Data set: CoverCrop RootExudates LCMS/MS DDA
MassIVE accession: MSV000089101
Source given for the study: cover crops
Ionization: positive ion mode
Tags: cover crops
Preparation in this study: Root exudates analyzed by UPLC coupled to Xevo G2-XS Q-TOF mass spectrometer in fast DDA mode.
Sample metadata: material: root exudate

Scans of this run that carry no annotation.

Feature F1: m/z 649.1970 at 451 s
146.0568,87|146.0659,52|149.0209,32|171.1145,32|215.0971,46|219.1153,29|247.1069,100|251.0939,61|371.2382,35|428.1829,42|433.7121,30|435.1194,64|513.4893,36|634.8389,30

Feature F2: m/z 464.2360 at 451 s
184.1757,74|193.1271,38|207.0794,57|236.1774,46|239.0553,35|259.1729,42|284.2968,100|301.2560,36|307.1767,35|364.2860,84|366.2997,37|376.2894,80|383.8547,83|437.2030,42

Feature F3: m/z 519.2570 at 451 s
101.0624,61|104.1072,89|163.0419,64|175.1211,94|207.0714,64|249.1156,92|285.1552,98|295.1306,100|335.1526,74|336.2817,64|348.0700,62|363.1810,79|415.1000,65|437.2697,80

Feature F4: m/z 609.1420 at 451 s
171.0058,16|171.0191,25|207.0624,39|229.0465,100|247.0962,14|264.1032,16|265.1055,68|265.1223,29|328.0857,15|461.1535,18|549.3099,13|552.7883,20|566.1908,13|579.3046,15

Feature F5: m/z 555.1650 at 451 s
176.1483,31|177.0566,23|192.1346,24|229.0458,31|229.0693,65|269.0817,43|327.1199,100|327.1341,49|328.1249,26|389.1526,41|395.1851,36|467.1767,24|478.9261,24|514.1965,49

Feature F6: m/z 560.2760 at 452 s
157.0857,20|171.0989,26|173.0974,21|179.0357,34|279.0749,29|291.1558,25|397.3005,26|438.2585,100|443.3437,37|515.3629,26|520.2214,38|543.3243,22|551.3101,35|552.2924,22

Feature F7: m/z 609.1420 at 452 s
149.0274,32|179.0368,23|229.0493,100|229.0620,40|265.1092,98|266.1079,27|325.2599,24|358.1835,90|403.1057,80|421.1779,23|444.1252,24|461.1270,38|548.2551,32|591.3673,35

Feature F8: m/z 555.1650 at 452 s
129.0741,11|153.0974,12|158.0914,20|207.0674,11|237.1085,13|241.1998,12|327.1263,100|328.1264,12|344.6590,15|388.2249,11|439.2328,14|497.2787,11|509.2622,14|537.2900,15

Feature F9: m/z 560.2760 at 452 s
157.0864,38|166.1167,36|171.1057,65|247.0623,54|265.1077,57|323.1233,41|364.1637,39|386.1302,54|398.7362,67|425.8006,54|458.1471,36|479.3161,65|531.7844,41|551.2947,100

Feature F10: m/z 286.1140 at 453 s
112.0762,2|115.0542,31|135.0439,32|143.0489,25|151.0997,2|159.0444,5|171.0440,22|173.0598,9|201.0546,100|202.0580,11

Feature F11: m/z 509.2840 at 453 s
135.0529,56|149.0217,84|155.0877,63|165.1327,69|207.0643,77|238.1904,69|246.1162,93|344.6725,53|349.1920,66|363.2550,63|369.2188,51|412.1866,65|491.2570,100|491.2833,59

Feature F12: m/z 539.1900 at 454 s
247.0684,73|261.0870,100|265.1069,16|265.1199,19|301.1149,55|301.1304,20|302.1162,6|315.1252,27|315.1386,40|316.1325,15|373.1667,10|389.1812,6|499.2516,7|507.1884,9

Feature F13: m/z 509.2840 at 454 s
183.0638,51|277.1306,58|297.1871,52|309.0952,58|325.1707,80|350.1528,60|361.1790,70|379.2227,60|420.1866,52|430.2178,58|447.3294,100|469.2245,52|473.3074,99|491.2582,67

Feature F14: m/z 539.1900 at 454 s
143.1125,8|203.0808,15|217.0914,9|247.0626,54|247.0835,17|261.0846,97|261.0951,43|262.0974,9|301.1153,71|302.1150,12|313.1892,10|315.1335,100|316.1430,13|521.3130,8

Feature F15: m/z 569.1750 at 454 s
135.0863,17|149.0273,18|189.0537,23|189.0667,30|207.0686,45|265.1054,25|339.1240,15|355.0738,31|355.0895,61|356.0829,18|413.1269,100|414.1256,19|511.1675,14|529.2358,19

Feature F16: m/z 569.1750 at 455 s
114.1001,22|149.0245,37|207.0715,15|247.0951,16|265.1067,18|297.0331,17|297.0440,33|355.0779,31|355.0914,34|355.1787,17|356.0847,23|413.1008,18|413.1232,100|414.1223,29

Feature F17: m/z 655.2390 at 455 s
99.0452,3|162.1447,3|177.1136,3|189.0584,3|265.0995,3|265.1154,6|282.2845,3|339.1211,100|340.1337,7|460.7573,3|511.9131,3|572.2736,3|617.2013,5|655.2460,6

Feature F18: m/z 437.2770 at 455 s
254.2473,100|255.2522,18

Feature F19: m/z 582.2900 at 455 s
112.1162,66|185.0632,95|217.1174,60|265.1030,66|297.1573,71|401.2315,61|409.1983,68|412.1908,65|452.7660,74|539.2869,61|543.1477,100|543.1691,61|553.2842,77|573.2985,65

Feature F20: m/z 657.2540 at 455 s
99.0851,5|149.0209,5|177.0475,5|189.0749,10|251.1472,7|256.1752,8|265.1061,5|362.1933,5|368.7928,19|501.1243,6|571.2331,9|579.8411,6|640.3318,6|657.2635,100

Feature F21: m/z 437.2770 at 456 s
197.1956,4|254.2486,100|255.2529,14

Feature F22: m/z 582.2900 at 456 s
113.0665,17|133.0878,22|146.0916,25|241.0607,28|247.0378,18|265.1085,30|305.1751,33|383.1883,17|432.2232,19|488.6972,34|499.7362,19|543.1393,100|553.7856,19|574.2159,22

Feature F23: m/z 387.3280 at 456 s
120.1043,9|135.0403,4|195.0999,5|199.0818,6|216.1400,5|219.1105,4|226.0544,6|235.0858,4|268.2638,100|269.2742,6|275.2013,5|288.2064,7|305.8861,5|370.2339,7

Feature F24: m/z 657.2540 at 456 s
171.0691,86|232.1184,100|265.1197,65|355.0891,79|367.1127,59|374.1261,78|399.1886,65|422.2611,73|434.1891,66|466.7732,56|542.2888,61|576.0820,69|639.3270,55|640.3060,75

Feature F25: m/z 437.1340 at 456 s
95.0869,12|107.0860,11|149.0346,18|190.0640,10|213.0874,12|254.2457,100|254.2608,82|255.2506,16|265.1392,17|310.9956,11|322.2747,10|401.0555,12|419.2580,11|419.2769,11

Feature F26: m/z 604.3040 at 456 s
109.0417,20|207.0716,28|218.1039,23|327.1855,31|355.0809,100|361.1473,22|365.1288,24|413.1254,96|413.1476,25|499.2733,28|557.3204,37|565.1360,26|575.3237,20|595.8373,32

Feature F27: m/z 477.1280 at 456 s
95.0917,12|172.1111,11|197.1367,8|209.2030,7|231.1327,12|250.0865,7|263.1405,8|265.1002,7|303.1875,8|321.1053,7|329.1385,100|330.1451,9|393.1915,7|448.4987,7

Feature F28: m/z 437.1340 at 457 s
149.0411,48|153.0886,27|222.1509,27|231.1775,40|254.2504,100|255.2525,46|309.2995,46|351.1248,54|356.2161,33|378.2317,28|397.1635,31|397.1873,38|402.2631,32|419.2175,28

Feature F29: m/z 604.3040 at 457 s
149.0299,7|207.0622,11|265.1103,22|300.0674,15|333.1125,8|355.0874,13|413.1277,40|414.1364,13|424.2024,13|558.2000,9|565.1359,17|575.2971,13|575.8065,7|604.3123,100

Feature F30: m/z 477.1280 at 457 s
143.0899,10|219.1208,11|257.1124,8|265.1158,12|275.1473,10|275.1665,8|301.1381,9|329.1390,100|330.1554,17|369.1246,9|436.1742,10|437.2003,13|458.2363,12|459.2462,10

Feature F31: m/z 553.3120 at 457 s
194.0350,11|207.0682,12|217.0921,12|217.1706,15|261.0876,73|293.1577,12|315.1294,100|324.7654,17|351.1952,24|391.2185,13|407.2203,12|468.2621,13|507.1750,18|535.2932,15

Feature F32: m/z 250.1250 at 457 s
105.0765,29|109.1062,29|119.0885,32|121.0747,42|135.1226,64|136.0958,37|145.1028,33|146.0782,33|163.1120,38|163.1209,38|191.0818,34|221.1220,58|234.1337,100|235.1349,55

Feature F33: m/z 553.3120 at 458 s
113.0715,7|207.0729,7|217.0942,13|261.0894,44|307.2230,8|315.1319,100|316.1281,8|316.1492,19|330.1520,13|395.1591,6|448.2986,7|450.2535,7|492.3136,14|536.2814,7

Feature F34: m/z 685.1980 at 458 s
229.0539,100|265.1044,67|413.1276,53|444.2793,93|471.1574,67|471.1765,98|511.1665,72|581.1654,50|603.9443,62|628.8049,67|639.1618,49|667.2058,85|668.2324,73|668.2924,73

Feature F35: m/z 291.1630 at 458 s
107.0918,41|119.0936,42|121.1039,29|123.1239,34|135.0851,28|159.1248,25|164.1099,34|175.1163,100|191.0347,23|209.1319,24|210.1118,27|221.1286,25|264.1033,25|264.2083,24

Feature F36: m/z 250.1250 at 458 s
105.0386,23|105.0664,21|105.0743,39|107.0852,30|107.0954,23|119.0891,41|145.1032,33|177.0807,21|204.0990,29|208.1135,28|208.1282,56|221.1174,36|235.1349,100|235.1465,26

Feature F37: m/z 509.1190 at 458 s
189.0521,5|204.1480,4|205.0489,7|207.0651,22|246.0501,4|263.0826,12|263.0939,28|265.1099,100|266.1074,4|312.1544,4|343.0372,5|389.1745,5|410.2385,5|490.2302,5

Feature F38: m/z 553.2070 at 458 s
139.0826,8|153.0930,17|153.1027,13|171.1021,7|213.1191,9|261.0830,86|261.1015,15|262.0934,13|315.1307,100|333.1491,7|418.2056,8|437.1400,6|507.2029,6|513.2466,7

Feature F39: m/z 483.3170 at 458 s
72.0797,7|118.0885,3|172.1169,4|249.1824,12|249.1961,3|281.1474,3|320.2592,100|321.2650,16|338.2697,25|339.2881,3|366.2590,5|366.2731,7|391.3307,16|437.3363,12

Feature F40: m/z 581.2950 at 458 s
149.0235,16|155.0438,18|282.1140,18|302.1182,23|371.2350,13|403.2366,17|409.1806,13|445.2830,21|482.2499,23|507.1817,14|521.2903,100|521.3162,37|522.2944,26|535.2557,15

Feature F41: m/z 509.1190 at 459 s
149.0218,10|205.0545,5|207.0642,24|229.0477,4|243.1109,5|263.0932,24|265.1062,100|293.1725,4|319.0926,6|345.0943,4|410.2350,5|451.1189,8|468.2531,4|481.0879,8

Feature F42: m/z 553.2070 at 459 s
89.0662,5|139.0726,12|153.0904,17|217.1019,14|227.1278,5|261.0858,100|315.1316,84|316.1421,9|379.1187,6|481.2213,7|497.2326,8|507.2031,5|518.7944,6|535.3594,8

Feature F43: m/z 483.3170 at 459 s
72.0803,14|118.0871,12|121.1074,9|249.1817,12|249.1901,21|320.2596,100|321.2795,14|338.2568,8|338.2675,27|366.2655,15|387.1171,10|391.3312,17|437.3408,22|437.3608,9

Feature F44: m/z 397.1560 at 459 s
101.0637,34|110.0339,60|114.0956,38|135.1226,33|171.1059,45|181.0546,49|192.9994,38|210.0845,53|222.0877,44|234.1948,37|241.0915,38|357.1716,56|357.1940,100|357.2122,49

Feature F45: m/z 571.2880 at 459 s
171.1016,80|171.1137,82|177.0968,46|217.1167,68|295.1828,50|295.2040,57|297.0423,73|308.1663,55|355.0821,86|356.0912,51|373.1835,63|383.2090,100|397.2284,46|414.1294,46

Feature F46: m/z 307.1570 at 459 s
82.0725,55|97.1057,47|141.0703,51|149.1330,54|155.0920,53|165.1006,47|191.0736,61|191.1302,50|203.0821,58|205.0968,59|226.0927,66|246.0648,50|261.2332,55|289.1395,100

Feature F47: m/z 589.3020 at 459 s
171.0990,37|213.1117,62|227.1283,37|247.1134,34|365.7139,100|383.2070,87|397.2283,42|401.2137,77|447.2952,48|505.2174,48|545.2503,37|571.3040,44|572.2345,72|572.3239,36

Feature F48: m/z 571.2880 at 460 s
139.1318,28|157.0850,23|264.1189,20|289.1580,20|297.0451,52|339.0887,20|355.0780,23|397.2180,19|413.1492,19|413.1982,20|453.1485,24|493.2650,20|554.3774,24|571.2917,100

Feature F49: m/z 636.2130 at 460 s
149.0262,2|207.0645,15|207.0772,5|298.0369,2|355.0793,4|355.0967,3|413.1227,100|414.1276,18

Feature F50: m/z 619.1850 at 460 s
149.0235,6|171.0660,5|189.0584,4|207.0670,22|207.0794,4|247.0955,2|355.0848,21|356.0906,4|413.1240,100|414.1303,17|538.1466,3

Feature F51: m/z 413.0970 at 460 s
95.0915,3|121.0296,6|123.0188,3|149.0251,75|150.0302,3|187.1231,3|189.0552,48|190.0586,5|207.0672,16|207.0804,5|297.0408,100|298.0434,7|355.0799,14|356.0902,5

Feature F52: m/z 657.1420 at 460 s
185.0828,22|243.1434,20|245.0341,23|313.1665,20|332.1425,23|335.1740,20|387.1629,20|402.2576,26|451.0742,24|500.1672,18|577.4280,30|581.0970,100|600.1189,18|639.3259,19

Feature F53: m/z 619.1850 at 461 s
99.0534,2|149.0257,9|171.0647,4|189.0596,2|207.0659,24|208.0639,3|265.1154,3|297.0370,3|355.0841,28|413.1245,100|414.1247,15|414.1488,5|537.1381,6|610.8454,4

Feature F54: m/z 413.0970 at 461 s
121.0334,6|129.0206,4|149.0253,83|189.0537,39|197.2056,8|207.0657,10|207.0735,27|247.1064,4|286.9778,4|297.0403,100|298.0476,18|355.0864,28|356.0902,8|395.1934,8

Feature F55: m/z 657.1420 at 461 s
115.0121,27|146.9776,25|177.1084,25|188.1051,25|313.1812,75|347.2088,23|353.0986,33|439.2282,28|450.0685,25|509.2458,25|581.0995,100|582.0989,41|583.2635,25|640.3824,37

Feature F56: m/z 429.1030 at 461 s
114.1362,8|149.0243,7|159.0997,8|184.1278,11|197.2209,6|225.0561,9|247.0544,11|255.1361,6|281.1169,100|282.1202,11|322.2504,7|348.2528,7|383.2165,7|388.2634,10

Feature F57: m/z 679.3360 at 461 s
89.0628,54|233.1181,56|251.0627,64|261.1581,61|311.1544,71|399.2104,80|429.2372,64|453.1234,100|502.7370,56|514.1566,67|550.0538,59|579.4480,61|615.3562,54|662.4300,72

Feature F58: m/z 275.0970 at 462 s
77.0386,7|77.0426,3|81.0730,4|105.0335,100|106.0347,2|106.0410,3|137.0601,20|141.0711,2|143.0823,4|143.0915,3|169.1008,10|173.0608,3|187.1132,4|215.1089,3

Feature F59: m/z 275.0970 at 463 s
77.0388,14|81.0701,4|105.0333,100|106.0355,2|129.0715,2|137.0583,18|137.0666,8|143.0843,4|154.0824,2|169.1030,10|171.1205,4|173.0594,5|187.1141,4|197.0989,3

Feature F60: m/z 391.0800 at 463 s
115.0510,10|119.0911,10|163.1134,12|177.0172,10|213.0222,10|223.1089,10|223.1344,19|250.1660,12|253.0533,100|281.0629,9|288.1488,10|313.0676,32|313.0796,38|362.1377,10

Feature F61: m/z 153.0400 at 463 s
57.0301,8|77.0372,7|95.0471,8|100.9615,14|107.0896,14|111.0804,7|125.9732,8|126.0550,25|127.0564,100|128.0631,23|128.0700,42|150.0533,19|151.0536,73|151.0633,18

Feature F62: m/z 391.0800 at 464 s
93.0691,11|152.0755,7|171.0463,7|191.1057,13|233.1717,16|243.0446,12|251.1262,7|253.0547,100|253.0735,17|255.0759,7|264.1414,9|281.0506,10|313.0726,11|314.0870,10

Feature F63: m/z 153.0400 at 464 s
70.9896,17|91.0612,10|96.0343,8|102.9591,9|103.0588,10|108.0863,8|115.0575,9|126.0437,8|127.0541,72|127.9666,8|128.0628,11|139.0582,25|151.0556,100|151.0655,34

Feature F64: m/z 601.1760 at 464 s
151.0820,11|207.0660,57|247.1039,12|250.2206,12|277.0692,12|283.1591,14|314.1618,16|355.0895,33|395.1149,14|413.1258,100|414.1317,25|436.1172,11|453.2532,17|502.3215,13

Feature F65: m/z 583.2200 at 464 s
202.0607,19|247.0653,16|261.0880,33|295.1039,19|345.1431,18|359.1536,100|465.9782,16|467.3117,17|472.1933,18|486.5248,19|498.0230,15|510.4398,16|543.1468,14|543.1622,14

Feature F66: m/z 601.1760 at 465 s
144.0789,39|149.0229,48|207.0663,100|221.0843,38|289.1141,71|328.2581,34|355.0873,100|389.1758,32|408.9145,37|413.1142,43|525.3553,31|526.2794,35|551.3065,36|562.8021,36

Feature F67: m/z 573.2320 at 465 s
162.1045,15|207.0668,26|252.0846,11|265.1095,19|305.1038,15|327.1579,12|355.6898,19|381.2023,15|445.2506,12|453.1176,100|454.1227,24|527.3175,12|565.8260,16|573.2253,12

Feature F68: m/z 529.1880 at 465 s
149.0202,43|149.0288,31|189.0496,37|189.0576,68|207.0669,100|247.0993,71|265.1111,72|297.0405,62|355.0742,41|355.0977,62|413.1205,58|471.1558,30|487.2192,28|489.2479,25

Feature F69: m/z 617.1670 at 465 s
149.0305,9|207.0613,10|266.1170,7|325.1367,9|403.1012,100|404.1067,10|413.1194,6|421.1466,32|441.1611,6|462.1619,5|511.0362,6|557.0017,6|558.2827,5|600.3914,6

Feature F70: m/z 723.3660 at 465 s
373.1682,100|400.1961,38|409.1899,68|424.0563,57|448.2804,41|464.3346,62|503.1162,56|506.2623,40|600.2402,60|639.0799,46|675.9152,56|679.2485,52|704.3056,42|705.3058,68

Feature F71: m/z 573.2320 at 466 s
198.0481,25|207.0645,26|208.0590,18|247.0590,16|305.0939,24|365.2637,26|381.1772,16|453.1123,56|453.1337,17|527.3484,23|543.4176,16|555.3262,20|556.3477,26|573.2318,100

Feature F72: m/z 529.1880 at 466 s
149.0259,48|189.0540,57|207.0629,58|207.0729,64|247.0892,41|247.0992,64|247.1094,40|265.1073,22|297.0379,65|355.0747,47|355.0885,100|413.1144,36|413.1404,42|414.1333,35

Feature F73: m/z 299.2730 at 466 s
268.2631,100|269.2672,11|282.2816,7

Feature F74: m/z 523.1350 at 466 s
197.0451,15|255.1056,16|269.0814,14|307.1574,15|327.1224,100|328.1282,40|341.0704,14|342.1878,28|352.0433,14|394.9637,15|452.3007,20|465.1628,26|483.1278,15|505.2842,17

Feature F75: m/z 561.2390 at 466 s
119.0916,42|193.0637,41|221.0908,25|265.1093,70|265.1216,63|279.1289,100|363.1371,23|370.2078,44|455.2633,47|462.2782,25|475.0683,29|491.1683,28|510.7672,72|544.2131,27

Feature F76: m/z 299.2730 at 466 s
95.0856,3|211.2043,2|268.2636,100|269.2676,13|282.2785,6

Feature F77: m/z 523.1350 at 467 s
192.1963,31|256.1558,13|265.1155,17|293.2207,25|327.1238,100|340.1895,14|365.1237,19|383.1039,20|403.0977,22|435.3103,23|441.1716,13|441.2046,18|464.2789,19|479.3042,30

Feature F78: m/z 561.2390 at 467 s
193.0573,100|248.0932,64|265.1086,72|265.1255,96|279.1437,62|354.2188,59|400.3179,55|400.7681,54|449.8027,51|476.9083,50|488.2688,88|520.1842,51|521.1895,59|526.2827,72

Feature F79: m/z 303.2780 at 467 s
88.0733,27|102.0907,15|106.0863,66|109.0751,12|121.1081,10|129.0249,11|145.0874,10|163.0665,15|187.0947,12|221.2061,14|225.1687,10|260.2852,13|285.3004,100|286.3156,20

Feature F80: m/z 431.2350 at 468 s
93.0719,95|135.1147,56|154.1230,100|166.1346,86|170.0677,55|186.0175,86|189.1379,61|235.0925,62|283.2025,78|331.0872,55|349.2701,75|391.1091,90|391.2072,61|431.2300,59

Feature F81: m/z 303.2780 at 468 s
88.0772,35|89.0825,18|102.0913,23|102.1003,13|109.0740,21|200.1648,14|221.2023,40|221.2180,13|222.1934,13|268.3138,12|269.8502,11|285.2979,100|286.1869,11|286.3025,11

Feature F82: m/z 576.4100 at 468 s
151.1543,38|154.1620,38|203.0992,40|207.0665,100|243.1478,54|277.0874,55|279.2129,35|300.0590,42|305.2495,37|367.1586,38|446.2564,45|459.2532,34|505.3283,70|530.1376,39

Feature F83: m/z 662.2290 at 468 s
149.0238,11|157.0532,5|207.0661,25|208.0681,2|215.0917,100|216.0889,3|216.1020,2|265.1089,60|266.1131,5|421.1520,13

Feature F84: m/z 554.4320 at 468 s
253.2327,20|265.2231,24|265.2356,24|266.2050,22|283.2352,46|284.2203,55|301.2479,17|352.3342,25|353.3185,100|370.3494,18|448.3575,19|466.3618,16|536.4307,24|536.4560,31

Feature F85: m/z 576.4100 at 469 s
229.0453,50|234.1329,50|239.1078,84|303.2403,100|305.1788,58|309.2982,78|317.1862,81|380.2148,51|390.2634,85|395.0400,93|430.2433,53|464.2170,49|486.2930,59|559.2908,68

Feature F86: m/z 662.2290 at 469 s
149.0254,7|157.0514,6|207.0665,23|215.0909,100|216.0953,6|265.1071,71|266.1109,7|421.1479,11

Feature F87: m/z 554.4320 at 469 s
266.2101,62|283.2381,36|284.2184,70|297.0670,18|301.2551,16|305.0961,17|353.3182,100|448.3575,30|449.3488,16|454.1220,34|466.3706,27|509.2231,20|536.4366,61|537.4575,24

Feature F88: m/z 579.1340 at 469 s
149.0227,19|189.0543,9|207.0667,50|208.0681,5|265.1052,10|297.0469,6|355.0793,59|356.0883,9|379.2237,4|381.3272,4|413.1233,100|414.1262,29|453.3299,4|503.7528,4

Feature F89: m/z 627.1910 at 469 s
157.0509,9|170.1182,3|207.0645,6|215.0917,100|216.0970,4|238.1549,2|240.1449,3|413.1224,12|421.1788,4|528.3115,2|545.2750,8|545.2899,3|573.1726,3|627.1973,3

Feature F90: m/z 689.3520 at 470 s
174.1557,7|208.1540,13|215.0906,8|215.0999,8|265.1076,5|266.1107,8|418.0951,6|434.2475,7|513.2661,5|645.2894,6|649.3750,6|653.2707,7|671.3383,7|689.3566,100

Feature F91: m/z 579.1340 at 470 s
149.0248,14|207.0662,55|208.0674,9|247.0971,9|297.0384,17|331.0909,5|355.0746,31|355.0854,55|356.0821,6|377.1482,7|413.1225,100|414.1185,15|414.1388,18|572.3347,8
